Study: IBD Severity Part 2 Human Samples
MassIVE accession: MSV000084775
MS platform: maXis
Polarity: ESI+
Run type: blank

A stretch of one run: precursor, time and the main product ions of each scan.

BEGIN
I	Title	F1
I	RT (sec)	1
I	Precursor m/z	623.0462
331.9541; 11
351.9631; 9
393.9709; 16
395.9650; 6
413.9770; 13
415.9750; 12
455.9883; 21
457.9882; 7
475.9968; 21
477.9883; 41
540.0072; 100
541.0099; 10
558.0175; 34
END

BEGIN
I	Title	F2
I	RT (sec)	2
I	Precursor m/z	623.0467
269.9392; 5
291.9402; 7
331.9559; 7
351.9608; 9
354.9369; 5
393.9707; 17
395.9652; 5
413.9735; 12
415.9679; 12
455.9867; 22
457.9846; 7
475.9928; 31
477.9903; 50
478.9841; 5
540.0069; 100
541.0073; 14
558.0178; 34
559.0159; 7
END

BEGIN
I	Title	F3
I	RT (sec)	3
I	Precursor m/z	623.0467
331.9543; 10
351.9637; 7
353.9572; 5
393.9709; 22
413.9782; 13
415.9715; 15
455.9885; 16
457.9849; 8
475.9895; 16
477.9885; 35
478.9921; 8
540.0046; 100
541.0089; 13
558.0161; 33
559.0153; 5
END

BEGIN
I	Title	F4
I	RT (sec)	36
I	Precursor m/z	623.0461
289.9443; 7
311.9478; 5
331.9544; 7
351.9606; 5
353.9567; 5
393.9714; 18
395.9718; 6
413.9781; 10
415.9702; 13
455.9890; 20
475.9943; 22
477.9896; 35
540.0052; 100
541.0090; 18
558.0179; 35
END

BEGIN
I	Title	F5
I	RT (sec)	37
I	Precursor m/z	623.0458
329.9588; 4
331.9533; 10
353.9567; 5
393.9709; 12
395.9650; 3
413.9782; 9
415.9737; 14
455.9879; 16
457.9853; 6
475.9956; 18
477.9900; 38
540.0062; 100
541.0078; 9
558.0167; 29
END

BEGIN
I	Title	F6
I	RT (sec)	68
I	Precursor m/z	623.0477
289.9425; 8
351.9600; 9
353.9554; 7
393.9722; 19
413.9744; 9
415.9698; 7
455.9862; 12
475.9938; 17
477.9908; 35
540.0064; 100
541.0086; 9
558.0168; 21
END

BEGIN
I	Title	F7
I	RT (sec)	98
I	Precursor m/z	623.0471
289.9446; 5
331.9516; 9
351.9601; 7
393.9725; 16
395.9679; 5
413.9762; 8
415.9725; 13
455.9883; 20
457.9840; 4
475.9919; 21
477.9875; 40
540.0058; 100
541.0074; 13
558.0176; 28
END

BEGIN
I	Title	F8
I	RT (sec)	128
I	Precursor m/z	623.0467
331.9525; 7
351.9583; 5
353.9598; 5
373.9674; 5
393.9710; 16
413.9758; 16
415.9761; 12
455.9894; 18
457.9856; 9
475.9921; 22
477.9913; 32
540.0068; 100
541.0074; 11
558.0180; 35
END

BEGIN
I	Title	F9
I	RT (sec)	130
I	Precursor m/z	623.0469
331.9541; 8
351.9613; 9
352.9418; 4
393.9731; 17
413.9775; 13
415.9732; 11
455.9852; 23
457.9832; 6
475.9939; 18
477.9890; 43
540.0059; 100
541.0060; 9
558.0179; 40
END

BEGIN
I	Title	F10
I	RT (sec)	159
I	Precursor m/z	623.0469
290.9270; 5
331.9533; 6
351.9644; 4
393.9738; 18
413.9748; 10
415.9748; 17
455.9887; 18
457.9839; 5
475.9936; 21
477.9911; 37
540.0070; 100
541.0079; 10
558.0192; 33
559.0204; 5
END

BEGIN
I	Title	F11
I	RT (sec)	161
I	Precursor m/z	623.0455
289.9447; 7
331.9550; 6
333.9455; 5
351.9635; 10
393.9712; 15
395.9677; 5
413.9754; 13
415.9727; 14
455.9861; 24
457.9881; 5
475.9909; 20
477.9893; 37
540.0064; 100
541.0072; 12
542.0140; 4
558.0175; 34
END

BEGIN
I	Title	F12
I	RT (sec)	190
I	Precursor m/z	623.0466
289.9434; 7
331.9557; 9
351.9586; 7
393.9736; 12
395.9672; 6
413.9756; 11
415.9738; 13
455.9908; 17
475.9952; 16
477.9873; 43
540.0064; 100
541.0079; 13
558.0145; 36
END

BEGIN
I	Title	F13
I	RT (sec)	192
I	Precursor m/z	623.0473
269.9325; 5
331.9537; 7
351.9612; 5
353.9550; 7
393.9735; 18
413.9772; 11
415.9716; 13
455.9897; 21
457.9833; 7
475.9965; 21
477.9907; 28
478.9831; 6
540.0070; 100
541.0080; 10
558.0154; 32
END

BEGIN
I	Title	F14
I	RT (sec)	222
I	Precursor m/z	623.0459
291.9355; 5
331.9570; 11
393.9706; 16
413.9752; 16
415.9732; 12
455.9872; 24
475.9937; 23
477.9911; 36
540.0049; 100
541.0092; 13
558.0178; 33
END

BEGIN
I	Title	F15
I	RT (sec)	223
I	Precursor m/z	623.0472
269.9372; 6
289.9461; 5
329.9604; 5
331.9525; 7
333.9467; 5
351.9637; 8
393.9689; 15
413.9786; 10
415.9735; 15
455.9886; 15
457.9824; 8
475.9963; 16
477.9895; 30
478.9949; 5
540.0070; 100
541.0073; 14
558.0161; 32
END

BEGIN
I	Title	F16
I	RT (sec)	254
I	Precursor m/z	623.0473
291.9394; 5
331.9562; 9
351.9605; 5
353.9538; 5
373.9661; 6
391.9724; 5
393.9708; 21
413.9785; 11
415.9767; 13
455.9890; 23
457.9815; 7
475.9980; 19
477.9889; 43
540.0073; 100
541.0101; 16
558.0185; 40
559.0202; 9
END

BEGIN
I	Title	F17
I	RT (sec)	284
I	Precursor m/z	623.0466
289.9457; 9
290.9269; 5
331.9539; 9
333.9535; 5
351.9642; 8
354.9517; 6
393.9697; 19
413.9758; 10
415.9742; 9
455.9852; 12
457.9842; 6
475.9932; 19
477.9902; 44
478.9766; 5
540.0065; 100
541.0049; 12
558.0182; 35
END

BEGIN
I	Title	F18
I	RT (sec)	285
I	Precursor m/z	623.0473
289.9452; 4
290.9272; 4
291.9435; 4
331.9550; 8
351.9584; 9
353.9632; 4
393.9701; 19
395.9655; 6
413.9755; 10
415.9711; 11
455.9883; 22
457.9849; 6
475.9927; 16
477.9894; 39
478.9912; 5
540.0084; 100
541.0085; 11
558.0185; 25
559.0211; 4
END

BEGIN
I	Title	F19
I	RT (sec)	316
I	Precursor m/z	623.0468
289.9432; 6
331.9529; 10
351.9592; 6
353.9524; 6
393.9707; 15
413.9806; 7
415.9722; 13
455.9875; 16
456.9942; 4
475.9944; 24
477.9898; 36
540.0044; 100
541.0105; 13
558.0158; 27
END

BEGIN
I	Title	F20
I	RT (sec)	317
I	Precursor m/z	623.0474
331.9549; 6
351.9631; 8
353.9499; 5
371.9707; 5
393.9740; 13
413.9791; 10
415.9742; 17
455.9848; 20
457.9779; 5
475.9908; 20
477.9915; 33
478.9995; 5
540.0057; 100
541.0035; 12
558.0169; 26
559.0133; 5
END

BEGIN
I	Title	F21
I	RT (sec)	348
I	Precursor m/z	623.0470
125.9917; 5
289.9454; 6
331.9559; 6
351.9612; 7
353.9604; 5
371.9699; 4
393.9707; 16
413.9804; 10
415.9731; 13
455.9904; 16
475.9948; 17
477.9903; 28
478.9883; 4
540.0063; 100
541.0101; 17
558.0184; 23
END

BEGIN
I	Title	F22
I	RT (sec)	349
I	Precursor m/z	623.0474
290.9255; 6
309.9547; 6
331.9542; 12
351.9592; 9
393.9715; 21
395.9664; 6
413.9752; 11
415.9755; 11
455.9912; 16
475.9938; 25
477.9886; 38
540.0046; 100
541.0107; 15
558.0164; 35
559.0135; 5
END

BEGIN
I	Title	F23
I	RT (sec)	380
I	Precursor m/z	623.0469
125.9922; 5
289.9453; 5
291.9423; 4
331.9540; 12
351.9616; 7
352.9450; 5
393.9704; 17
395.9690; 4
413.9774; 9
415.9747; 12
455.9901; 14
457.9818; 6
475.9940; 20
477.9900; 40
540.0056; 100
541.0098; 11
558.0152; 33
END

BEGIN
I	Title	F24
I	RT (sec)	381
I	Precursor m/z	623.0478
289.9506; 4
290.9261; 4
291.9390; 5
331.9554; 10
351.9637; 4
353.9583; 6
393.9698; 17
413.9796; 13
415.9724; 6
455.9866; 21
457.9880; 7
475.9943; 18
477.9883; 34
478.9891; 6
540.0073; 100
541.0070; 7
558.0149; 33
559.0186; 5
END

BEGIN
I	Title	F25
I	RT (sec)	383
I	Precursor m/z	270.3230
85.1008; 13
102.1271; 17
184.2096; 8
186.2225; 100
187.2229; 13
192.9228; 8
254.9353; 8
END

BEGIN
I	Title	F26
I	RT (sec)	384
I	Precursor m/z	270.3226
100.1149; 4
102.1284; 20
114.1281; 5
132.9301; 6
184.2077; 11
186.2229; 100
187.2255; 4
END

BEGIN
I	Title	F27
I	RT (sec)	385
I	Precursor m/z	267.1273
102.1285; 33
114.9202; 17
148.9018; 13
158.9225; 13
172.8903; 14
186.2227; 100
246.9479; 13
END

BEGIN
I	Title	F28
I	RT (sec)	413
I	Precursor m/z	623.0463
125.9919; 6
331.9525; 9
351.9554; 5
353.9604; 5
393.9712; 16
413.9792; 9
415.9726; 14
455.9861; 16
457.9818; 11
475.9975; 16
477.9883; 37
478.9900; 5
540.0069; 100
541.0115; 7
558.0167; 28
END

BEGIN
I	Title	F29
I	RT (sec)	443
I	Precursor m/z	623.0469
289.9488; 5
291.9399; 7
331.9535; 13
351.9620; 6
353.9580; 6
393.9702; 15
413.9728; 12
415.9734; 16
455.9872; 16
457.9822; 10
475.9929; 21
477.9885; 32
540.0059; 100
541.0121; 12
558.0179; 43
559.0166; 6
END

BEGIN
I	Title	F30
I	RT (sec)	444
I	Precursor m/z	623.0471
331.9511; 10
393.9723; 21
413.9785; 12
415.9682; 11
455.9850; 15
457.9855; 4
475.9919; 17
477.9914; 33
478.9821; 7
540.0049; 100
541.0095; 13
558.0177; 31
602.0258; 6
END
